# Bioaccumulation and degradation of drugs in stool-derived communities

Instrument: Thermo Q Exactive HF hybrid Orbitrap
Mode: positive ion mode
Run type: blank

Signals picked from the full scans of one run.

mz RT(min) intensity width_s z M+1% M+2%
173.9600 2.18 5.6e4 10 - - -
174.1278 2.18 4.9e4 22 - - -
145.1224 2.18 4.1e4 16 - - -
142.0041 2.18 4.1e4 18 - - -
157.0972 2.18 3.8e4 9 - - -
214.1019 2.19 2.0e5 3 - - -
196.1542 2.19 6.2e4 20 - - -
133.9271 2.19 5.4e4 12 - - -
199.9174 2.19 5.2e4 7 - - -
92.0710 2.19 4.5e4 3 - - -
171.9595 2.19 4.4e4 5 - - -
198.1337 2.19 4.3e4 10 - - -
296.2070 2.19 3.8e4 5 - - -
174.9534 2.20 4.3e5 22 - - -
131.9299 2.20 1.9e5 17 - - -
77.0395 2.20 1.3e5 5 - - -
196.1613 2.20 1.3e5 17 - - -
237.0087 2.20 6.3e4 5 - - -
234.2136 2.20 6.1e4 2 - - -
339.8586 2.20 5.5e4 13 - - -
179.1431 2.20 4.9e4 2 - - -
327.0782 2.20 4.1e4 7 - - -
317.8898 2.20 4.0e4 8 - - -
105.0339 2.20 3.8e4 3 - - -
62.0606 2.20 3.7e4 5 - - -
308.8580 2.20 2.9e5 3 - - -
129.0408 2.20 1.6e5 2 - - -
170.9611 2.20 9.9e4 5 - - -
298.8294 2.20 8.4e4 5 - - -
190.9670 2.20 7.7e4 24 - - -
300.8265 2.20 6.5e4 4 - - -
176.9529 2.20 5.5e4 5 - - -
79.9902 2.20 5.4e4 10 - - -
112.0396 2.20 4.3e4 6 - - -
356.7880 2.21 6.9e4 3 - - -
362.8271 2.21 5.3e4 4 - - -
372.7606 2.21 4.3e4 2 - - -
663.4537 2.21 4.2e4 3 - - -
212.1033 2.21 3.7e4 5 - - -
293.1960 2.21 3.2e4 4 - - -
76.0398 2.22 2.2e5 27 - - -
186.9301 2.22 2.2e5 3 - - -
355.8274 2.22 9.9e4 2 - - -
310.8061 2.22 9.4e4 3 - - -
215.9799 2.22 9.2e4 9 - - -
360.8296 2.22 9.1e4 5 - - -
358.7852 2.22 8.2e4 4 - - -
191.8857 2.22 6.9e4 3 - - -
377.7833 2.22 6.8e4 2 - - -
270.9334 2.22 6.2e4 5 - - -
206.8207 2.22 5.6e4 2 - - -
438.6762 2.22 5.5e4 2 - - -
360.7829 2.22 5.3e4 2 - - -
363.1722 2.22 5.2e4 12 - - -
363.8093 2.22 5.2e4 2 - - -
186.1853 2.22 5.1e4 20 - - -
205.8625 2.22 5.1e4 3 - - -
225.9598 2.22 5.0e4 2 - - -
341.8535 2.22 4.5e4 3 - - -
219.1575 2.22 4.2e4 15 - - -
231.9039 2.22 4.2e4 2 - - -
450.6532 2.22 4.2e4 2 - - -
188.9272 2.22 3.9e4 2 - - -
160.0230 2.22 3.8e4 15 - - -
207.1591 2.22 3.8e4 5 - - -
180.1020 2.22 6.6e5 2 - - -
184.9331 2.22 3.4e5 3 - - -
353.8298 2.22 1.6e5 3 - - -
351.8324 2.22 1.4e5 3 - - -
312.8030 2.22 1.0e5 3 - - -
229.9068 2.22 9.4e4 5 - - -
251.8889 2.22 7.4e4 6 - - -
365.8065 2.22 7.3e4 2 - - -
314.8007 2.22 6.2e4 3 - - -
379.7806 2.22 5.2e4 2 - - -
440.6740 2.22 4.8e4 2 - - -
212.0920 2.22 4.4e4 2 - - -
140.1071 2.22 4.1e4 7 - - -
119.0842 2.22 4.0e4 9 - - -
220.9776 2.22 3.9e4 3 - - -
184.1333 2.22 3.3e4 3 - - -
244.1910 2.22 3.0e4 4 - - -
189.8885 2.23 1.3e5 4 - - -
263.0247 2.23 8.8e4 5 - - -
194.0813 2.23 8.8e4 12 - - -
196.2212 2.23 8.0e4 14 - - -
198.9070 2.23 7.2e4 2 - - -
240.1231 2.23 5.7e4 2 - - -
108.0740 2.23 5.4e4 17 - - -
196.9100 2.23 5.2e4 2 - - -
274.1075 2.23 5.1e4 3 - - -
230.9153 2.23 4.8e4 4 - - -
142.0501 2.23 4.8e4 3 - - -
166.1075 2.23 4.7e4 2 - - -
115.0756 2.23 4.7e4 5 - - -
97.0652 2.23 4.4e4 13 - - -
436.6790 2.23 4.0e4 2 - - -
227.9567 2.23 3.7e4 2 - - -
96.9221 2.23 3.6e4 4 - - -
124.0758 2.23 3.6e4 7 - - -
246.2428 2.23 3.6e4 2 - - -
109.1015 2.23 3.0e4 7 - - -
302.8248 2.23 2.7e4 3 - - -
150.1126 2.24 1.8e5 6 - - -
198.1768 2.24 1.7e5 10 - - -
196.1592 2.24 1.3e5 27 - - -
80.9483 2.24 6.6e4 5 - - -
388.3421 2.24 5.2e4 16 - - -
235.1694 2.24 3.7e4 7 - - -
212.1183 2.24 3.4e4 2 - - -
199.1049 2.25 4.5e5 2 - - -
139.0727 2.25 1.0e5 2 - - -
183.1017 2.25 5.3e4 5 - - -
197.1675 2.25 5.0e4 5 - - -
566.5697 2.25 4.8e4 5 - - -
341.9238 2.25 4.5e4 3 - - -
304.2483 2.25 3.7e4 4 - - -
310.8552 2.25 1.7e5 7 - - -
335.8192 2.25 8.5e4 3 - - -
249.1347 2.25 7.7e4 6 - - -
199.9173 2.25 5.9e4 11 - - -
142.0976 2.25 5.5e4 19 - - -
209.1538 2.25 4.7e4 6 - - -
140.0822 2.25 4.3e4 10 - - -
213.2146 2.25 4.3e4 15 - - -
156.1020 2.25 4.0e4 5 - - -
152.1282 2.25 3.8e4 2 - - -
159.1127 2.25 3.5e4 5 - - -
159.1493 2.25 3.5e4 2 - - -
254.1613 2.26 4.8e5 5 1 12 -
318.8868 2.26 3.8e5 3 - - -
320.8844 2.26 1.3e5 3 - - -
191.9623 2.26 1.3e5 3 - - -
316.8916 2.26 6.0e4 2 - - -
329.9184 2.26 5.6e4 2 - - -
322.8835 2.26 5.6e4 2 - - -
145.1084 2.26 4.1e4 8 - - -
173.9566 2.26 4.0e4 3 - - -
432.2383 2.26 3.8e4 5 - - -
251.1278 2.26 3.7e4 3 - - -
395.7953 2.26 3.3e4 2 - - -
228.0689 2.26 3.3e4 4 - - -
149.9404 2.26 3.1e4 2 - - -
287.8889 2.27 3.0e5 11 - - -
305.8996 2.27 1.4e5 11 - - -
199.9754 2.27 1.2e5 11 - - -
100.0873 2.27 6.1e4 6 - - -
208.1081 2.27 4.2e4 10 - - -
206.0669 2.27 3.7e4 6 - - -
142.9967 2.27 3.5e4 7 - - -
117.1469 2.27 3.2e4 5 - - -
355.8764 2.27 1.2e5 11 - - -
214.0705 2.27 7.8e4 11 - - -
196.1834 2.27 5.4e4 7 - - -
302.9159 2.27 5.2e4 10 - - -
141.0911 2.27 3.2e4 4 - - -
195.4020 2.27 3.2e4 5 - - -
73.0653 2.27 2.7e4 3 - - -
440.9758 2.28 7.2e4 2 - - -
167.0816 2.28 6.2e4 29 - - -
177.1486 2.28 5.2e4 9 - - -
165.1370 2.28 4.9e4 15 - - -
231.1221 2.28 4.1e4 9 - - -
177.0547 2.28 4.1e4 7 - - -
223.0966 2.28 3.3e4 5 - - -
191.0895 2.29 8.9e5 2 - - -
300.0246 2.29 5.5e5 2 1 17 31
305.0743 2.29 2.6e5 2 - - -
332.0353 2.29 2.3e5 2 - - -
451.0047 2.29 2.2e5 2 - - -
164.1232 2.29 1.4e5 2 - - -
322.0065 2.29 1.4e5 2 - - -
150.0852 2.29 1.3e5 2 - - -
205.0973 2.29 1.3e5 3 - - -
121.0844 2.29 1.1e5 8 - - -
309.0473 2.29 1.0e5 1 - - -
254.0925 2.29 9.3e4 2 - - -
362.0247 2.29 9.3e4 2 - - -
188.0707 2.29 7.4e4 2 - - -
98.5944 2.29 6.1e4 4 - - -
453.0049 2.29 5.5e4 2 - - -
348.0092 2.29 5.3e4 2 - - -
117.1388 2.29 5.2e4 20 - - -
196.1560 2.29 5.0e4 5 - - -
385.2454 2.29 4.8e4 8 - - -
324.0039 2.29 4.5e4 2 - - -
284.1717 2.29 3.7e4 5 - - -
198.1347 2.29 3.3e4 11 - - -
221.1535 2.29 3.3e4 4 - - -
135.0966 2.29 2.5e5 2 - - -
213.2076 2.29 9.6e4 8 - - -
148.1059 2.29 7.8e4 2 - - -
270.0665 2.29 4.6e4 2 - - -
76.0762 2.29 3.7e4 4 - - -
330.1698 2.29 3.5e4 5 - - -
107.0495 2.29 3.5e4 6 - - -
253.1798 2.29 3.1e4 6 - - -
129.1388 2.30 2.0e5 6 - - -
214.0294 2.30 8.2e4 9 - - -
75.0558 2.30 7.7e4 13 - - -
